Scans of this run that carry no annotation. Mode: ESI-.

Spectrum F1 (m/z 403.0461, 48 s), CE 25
267.0734 | 1000
335.0612 | 186
115.9198 | 119
158.9746 | 116
100.9318 | 52
267.1021 | 47
112.9838 | 37
289.0551 | 33
135.0303 | 32
157.0124 | 25
356.9355 | 24
131.0573 | 23
292.8909 | 23
85.8635 | 21

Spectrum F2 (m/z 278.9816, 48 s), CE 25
243.0622 | 1000
115.9193 | 772
242.9602 | 647
278.9810 | 542
116.9274 | 397
100.9324 | 363
94.9236 | 313
111.0183 | 237
92.9260 | 232
99.9239 | 190
212.9490 | 147
142.9431 | 133
189.0574 | 115
196.9537 | 110
146.0809 | 105
113.0227 | 97
117.0352 | 93
159.0457 | 88
224.9480 | 68
172.9539 | 66
184.9520 | 65
152.8821 | 63

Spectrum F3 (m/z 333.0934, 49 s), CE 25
112.9844 | 1000
192.0484 | 750
89.0231 | 698
200.9883 | 178
243.0619 | 152
180.9716 | 68
265.0425 | 67

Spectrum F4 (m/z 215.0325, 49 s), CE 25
154.9464 | 1000
147.0654 | 990
197.1180 | 923
116.9273 | 613
114.0229 | 567
89.0225 | 560
148.0422 | 559
115.0198 | 503
115.9192 | 450
154.9055 | 302
99.9235 | 299
215.0342 | 297
113.9255 | 279
85.0279 | 273
171.1034 | 267
147.0481 | 263
153.1274 | 246

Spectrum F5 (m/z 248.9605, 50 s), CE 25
112.9844 | 1000
154.9731 | 45

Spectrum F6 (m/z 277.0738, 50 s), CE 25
277.0738 | 1000
187.0413 | 295
217.0520 | 120
157.0304 | 102
146.0813 | 75
115.0194 | 59
217.1185 | 41
89.0224 | 33
209.0790 | 26
130.0861 | 23
129.1024 | 18
141.1022 | 15
247.0643 | 14
130.0315 | 13
113.0231 | 11
92.8643 | 10
76.9735 | 10
124.0814 | 10

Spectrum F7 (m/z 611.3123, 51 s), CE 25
158.9745 | 1000
115.9195 | 617
100.9323 | 349
96.8589 | 79
509.5631 | 70
98.9216 | 69

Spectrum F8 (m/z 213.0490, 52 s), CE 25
145.0609 | 1000
127.0501 | 75
118.9229 | 48
128.0341 | 32
115.9192 | 30
169.1227 | 27
197.9923 | 22
145.0858 | 21
171.9462 | 14
125.0347 | 14
126.1099 | 11

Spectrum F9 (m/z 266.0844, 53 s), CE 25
115.0196 | 1000
266.0840 | 953
116.9271 | 348
84.8662 | 128

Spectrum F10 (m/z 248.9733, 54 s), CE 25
248.9731 | 1000
112.9844 | 21

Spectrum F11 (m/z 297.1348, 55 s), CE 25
163.0600 | 1000
101.0223 | 355
92.9260 | 279

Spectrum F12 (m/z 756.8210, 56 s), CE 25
112.9844 | 1000
248.9606 | 367
316.9472 | 311
158.9752 | 230
327.1023 | 209
516.8311 | 198
308.9271 | 198
233.8495 | 187
82.0812 | 157

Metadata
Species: Homo sapiens
Instrument: Thermo Q Exactive Orbitrap
Run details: a blank or control run
Medium: DMEM with 10% fetal bovine serum
Method: negative ion mode
Genotype: control shRNA (shNC)
Strain: RCC4
Material: renal cancer cells
Extract: methanol-chloroform lipid extraction
Title: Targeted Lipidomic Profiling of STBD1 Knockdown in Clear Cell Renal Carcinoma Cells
